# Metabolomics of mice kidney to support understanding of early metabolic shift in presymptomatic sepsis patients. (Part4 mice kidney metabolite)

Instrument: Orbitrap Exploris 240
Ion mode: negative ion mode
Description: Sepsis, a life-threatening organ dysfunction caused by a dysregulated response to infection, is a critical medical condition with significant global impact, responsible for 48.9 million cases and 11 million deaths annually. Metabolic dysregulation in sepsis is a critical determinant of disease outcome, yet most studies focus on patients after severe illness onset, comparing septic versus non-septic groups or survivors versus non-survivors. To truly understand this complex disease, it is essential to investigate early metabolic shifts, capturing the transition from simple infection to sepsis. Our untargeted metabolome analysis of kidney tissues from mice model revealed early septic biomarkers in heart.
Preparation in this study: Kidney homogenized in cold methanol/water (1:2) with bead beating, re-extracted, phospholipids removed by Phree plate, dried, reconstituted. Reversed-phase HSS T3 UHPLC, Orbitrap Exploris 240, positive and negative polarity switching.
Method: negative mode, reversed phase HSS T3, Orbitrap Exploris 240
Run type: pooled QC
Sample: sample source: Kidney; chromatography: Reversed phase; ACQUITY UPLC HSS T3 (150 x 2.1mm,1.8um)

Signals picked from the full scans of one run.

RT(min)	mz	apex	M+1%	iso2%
4.71	127.870	4.8e5	-	-
4.71	205.840	3.0e5	-	-
4.71	207.837	2.9e5	-	-
4.71	227.905	1.7e5	-	-
4.71	237.934	1.6e5	-	-
4.71	163.847	1.2e5	-	-
4.71	247.962	1.0e5	-	-
4.71	229.902	1.0e5	-	-
4.71	209.834	9.5e4	-	-
4.72	258.182	4.3e5	11	-
4.72	155.874	2.0e5	-	-
4.72	157.872	1.3e5	-	-
4.72	170.833	9.0e4	-	-
4.72	793.934	7.6e4	-	-
4.73	249.934	4.5e5	-	-
4.73	259.962	1.9e5	-	-
4.73	99.045	1.4e5	-	-
4.73	201.088	1.4e5	-	-
4.73	287.907	7.4e4	-	-
4.74	160.842	5.2e5	-	-
4.74	249.091	1.8e5	-	-
4.74	183.848	1.5e5	-	-
4.74	251.931	1.4e5	-	-
4.74	285.910	1.3e5	-	-
4.74	143.035	1.2e5	-	-
4.74	382.173	7.5e4	-	-
4.74	101.024	7.2e4	-	-
4.74	250.942	6.6e4	-	-
4.75	292.167	4.9e5	16	-
4.75	269.126	4.5e5	10	-
4.75	366.029	3.8e5	15	33
4.75	376.057	3.4e5	18	-
4.75	187.109	3.1e5	-	-
4.75	331.060	1.4e5	-	-
4.75	333.060	9.2e4	-	-
4.75	321.031	8.8e4	-	-
4.76	316.151	1.0e5	13	-
4.76	373.173	6.5e4	-	-
4.77	126.881	2.2e5	-	-
4.77	170.871	1.8e5	-	-
